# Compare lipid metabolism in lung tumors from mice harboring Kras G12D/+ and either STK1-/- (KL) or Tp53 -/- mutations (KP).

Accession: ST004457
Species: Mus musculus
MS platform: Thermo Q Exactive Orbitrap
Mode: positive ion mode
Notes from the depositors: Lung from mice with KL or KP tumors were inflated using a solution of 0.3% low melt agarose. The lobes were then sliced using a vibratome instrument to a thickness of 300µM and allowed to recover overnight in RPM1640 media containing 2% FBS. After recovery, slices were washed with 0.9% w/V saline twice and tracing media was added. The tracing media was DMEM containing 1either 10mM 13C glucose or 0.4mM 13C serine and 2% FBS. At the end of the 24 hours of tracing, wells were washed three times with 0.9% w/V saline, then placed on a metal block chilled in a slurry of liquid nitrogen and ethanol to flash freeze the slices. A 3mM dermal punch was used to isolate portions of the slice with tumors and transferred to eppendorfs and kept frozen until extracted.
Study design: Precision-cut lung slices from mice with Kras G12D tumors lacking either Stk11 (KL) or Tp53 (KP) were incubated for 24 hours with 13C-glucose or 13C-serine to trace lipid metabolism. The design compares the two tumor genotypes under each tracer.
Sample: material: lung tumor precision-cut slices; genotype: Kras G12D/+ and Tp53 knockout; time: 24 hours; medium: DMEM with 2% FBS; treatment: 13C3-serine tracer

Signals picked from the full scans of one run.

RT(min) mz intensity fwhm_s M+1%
11.96 607.566 1.4e6 7 -
11.96 1488.041 1.1e6 4 83
11.96 575.474 1.1e6 5 -
11.96 1433.077 9.7e5 9 -
11.97 1464.040 1.8e6 5 87
11.97 719.531 7.0e6 6 -
11.97 772.528 3.9e6 8 -
11.97 738.504 2.5e6 6 62
11.97 762.504 2.4e6 6 60
11.97 1448.066 2.1e6 6 78
11.97 1509.162 2.0e6 5 102
11.97 800.578 2.0e6 6 -
11.97 882.601 1.7e6 6 83
11.97 711.514 1.6e6 7 -
11.97 1572.099 1.6e6 6 80
11.97 1462.082 1.6e6 5 84
11.97 788.543 1.3e6 8 -
11.97 699.516 1.1e6 6 -
11.97 714.541 7.7e5 4 -
11.98 1548.097 7.1e6 5 93
11.98 793.592 4.7e6 7 31
11.98 1528.127 3.8e6 6 83
11.98 1554.146 3.0e6 5 113
11.98 754.574 2.2e6 4 -
11.98 1533.158 1.5e6 4 53
11.98 831.570 1.2e6 6 -
11.98 898.772 9.3e5 7 -
11.98 771.573 9.0e5 10 -
11.98 812.520 7.2e5 3 -
11.99 1506.048 3.8e6 6 70
11.99 1530.051 1.9e6 5 86
11.99 730.574 1.8e6 6 -
11.99 1438.120 1.2e6 5 79
11.99 1559.177 1.2e6 3 -
11.99 778.574 8.5e5 8 -
12.00 1616.160 4.1e6 4 95
12.00 1574.111 3.0e6 4 95
12.00 899.780 2.3e6 8 -
12.00 1486.082 1.7e6 7 83
12.00 650.511 1.5e6 4 -
12.00 750.595 1.3e6 4 -
12.00 907.794 1.1e6 6 -
12.01 823.748 7.5e6 8 -
12.01 1476.135 5.5e6 7 52
12.01 1550.110 5.2e6 6 89
12.01 768.590 4.5e6 7 47
12.01 522.597 3.9e6 7 51
12.01 821.741 3.8e6 8 -
12.01 1483.051 3.6e6 8 -
12.01 859.653 3.2e6 4 49
12.01 830.567 3.1e6 5 -
12.01 1535.176 2.0e6 4 70
12.01 814.559 1.4e6 7 -
12.01 755.577 1.3e6 4 -
12.01 894.754 1.2e6 8 -
12.01 903.811 1.2e6 7 -
12.01 801.582 7.6e5 5 -
12.01 1557.159 7.1e5 5 -
12.02 709.554 7.9e6 5 47
12.02 1530.145 6.1e6 6 83
12.02 896.770 4.4e6 8 61
12.02 750.545 3.6e6 4 51
12.02 788.519 2.1e6 5 41
12.02 846.753 1.8e6 5 57
12.02 1456.075 1.7e6 6 56
12.02 1187.751 1.5e6 5 -
12.02 816.573 1.5e6 6 -
12.02 836.543 1.4e6 7 67
12.02 626.522 1.3e6 5 -
12.02 1490.058 1.2e6 5 -
12.02 804.574 1.1e6 7 -
12.02 995.789 1.0e6 7 72
12.02 850.767 8.4e5 4 -
12.02 901.786 7.7e5 2 -
12.03 1265.846 2.5e6 6 77
12.03 1532.062 2.3e6 3 106
12.03 970.785 2.0e6 6 72
12.03 1512.099 1.9e6 3 59
12.03 924.782 1.9e6 8 -
12.03 712.527 1.5e6 6 50
12.03 602.522 1.1e6 4 -
12.03 606.553 1.0e6 3 -
12.03 1422.089 9.6e5 6 93
12.03 1434.082 7.5e5 6 -
12.04 1474.123 5.9e6 8 121
12.04 704.522 4.5e6 6 46
12.04 1508.062 4.0e6 5 67
12.04 719.604 3.5e6 4 52
12.04 889.021 3.1e6 4 122
12.04 973.795 2.3e6 9 60
12.04 1777.036 2.2e6 4 109
12.04 1432.073 1.7e6 6 -
12.04 902.530 1.2e6 3 -
12.04 734.966 1.1e6 3 -
12.04 860.313 1.0e6 4 151
12.04 868.641 9.3e5 4 -
12.04 1515.063 7.1e5 4 -
12.04 512.197 5.1e6 5 23
12.04 1432.112 3.8e6 3 86
12.04 920.770 3.4e6 7 72
12.04 824.752 3.3e6 9 -
12.04 1527.111 3.3e6 5 -
12.04 815.991 3.0e6 5 94
12.04 1462.121 2.8e6 5 80
12.04 812.542 2.8e6 9 -
12.04 1498.125 2.5e6 5 118
12.04 1484.058 2.3e6 6 -
12.04 625.518 2.2e6 5 -
12.04 906.790 1.7e6 4 -
12.04 994.785 1.6e6 6 -
12.04 849.764 1.5e6 7 -
12.04 736.527 1.3e6 3 56
12.04 1631.980 1.3e6 4 -
12.04 1522.121 1.1e6 3 106
12.04 1417.045 1.0e6 4 -
12.04 1441.044 8.8e5 8 -
12.04 700.528 8.5e5 8 -
12.04 839.553 7.5e5 6 -
12.04 577.519 7.2e5 6 -
12.05 858.600 7.3e6 6 52
12.05 923.780 3.5e6 7 -
12.05 601.519 2.4e6 5 -
12.05 738.540 1.7e6 5 66
12.05 900.782 1.5e6 8 -
12.05 925.786 1.2e6 6 -
12.05 997.796 1.2e6 6 -
12.05 900.802 1.0e6 5 -
12.05 533.492 9.0e5 3 -
12.06 1548.139 2.9e6 3 90
12.06 774.543 1.8e6 4 36
12.06 780.589 1.4e6 3 -
12.06 876.774 1.1e6 5 -
12.06 818.605 9.6e5 3 -
12.06 776.559 9.4e5 3 -
12.06 1599.156 8.9e5 2 -
12.06 696.495 7.7e5 4 -
12.07 773.587 6.7e6 4 30
12.07 820.584 6.1e6 4 65
12.07 1574.153 5.9e6 3 83
12.07 1508.143 3.4e6 3 73
12.07 657.235 2.4e6 5 32
12.07 1426.120 1.7e6 4 -
12.07 816.553 1.3e6 5 -
12.07 1416.040 1.2e6 3 -
12.07 1440.040 1.2e6 8 -
12.08 1480.130 5.0e6 5 88
12.08 1441.102 2.1e6 8 -
12.08 1580.145 1.5e6 3 -
12.08 728.602 1.5e6 2 -
12.08 752.556 1.5e6 4 -
12.08 1532.104 1.3e6 4 99
12.08 1335.851 1.2e6 2 -
12.09 1476.095 8.0e6 4 116
12.09 1466.115 7.7e6 8 78
12.09 1465.168 5.5e6 4 107
12.09 1408.073 5.3e6 4 92
12.10 746.609 1.6e6 5 -
12.10 778.537 1.3e6 7 -
12.10 744.602 1.2e6 5 -
12.11 1440.098 1.3e6 8 -
12.11 749.618 1.7e6 8 -
12.12 724.996 2.0e6 8 -
12.13 747.610 1.9e6 6 -
12.13 743.600 9.3e5 5 -
12.14 610.183 1.3e6 6 -
12.14 1411.090 1.2e6 5 -
12.15 1439.125 2.8e6 6 -
12.15 676.528 2.6e6 9 60
12.15 753.633 1.3e6 4 -
12.16 1496.048 3.1e6 5 83
12.16 1514.095 2.4e6 4 90
12.17 1426.084 3.6e6 4 78
12.17 744.329 2.1e6 8 -
12.17 774.592 2.0e6 5 -
12.17 770.510 1.5e6 7 -
12.17 740.589 1.2e6 6 -
12.17 751.598 1.0e6 5 -
12.17 744.580 5.7e6 2 -
12.17 1438.120 2.7e6 6 -
12.18 1506.147 4.0e6 7 94
12.18 794.625 3.7e6 5 -
12.18 1532.145 2.1e6 6 126
12.18 1440.134 1.8e6 7 -
12.18 1509.149 1.6e6 5 -
12.19 1490.095 5.5e6 4 83
12.19 795.599 2.3e6 5 -
12.19 1506.089 1.2e6 7 -
12.20 754.537 4.8e6 6 55
12.20 816.589 4.7e6 5 63
12.20 730.538 2.5e6 6 -
12.20 1416.043 1.8e6 3 107
12.20 1442.100 1.3e6 4 -
12.20 765.525 9.6e5 16 -
12.21 1511.162 2.3e6 3 81
12.21 1516.114 2.1e6 4 99
12.21 1550.151 2.0e6 6 81
12.21 502.292 8.9e5 5 -
12.22 583.508 5.7e6 5 41
12.22 746.508 3.9e6 6 52
12.22 1536.170 3.0e6 4 80
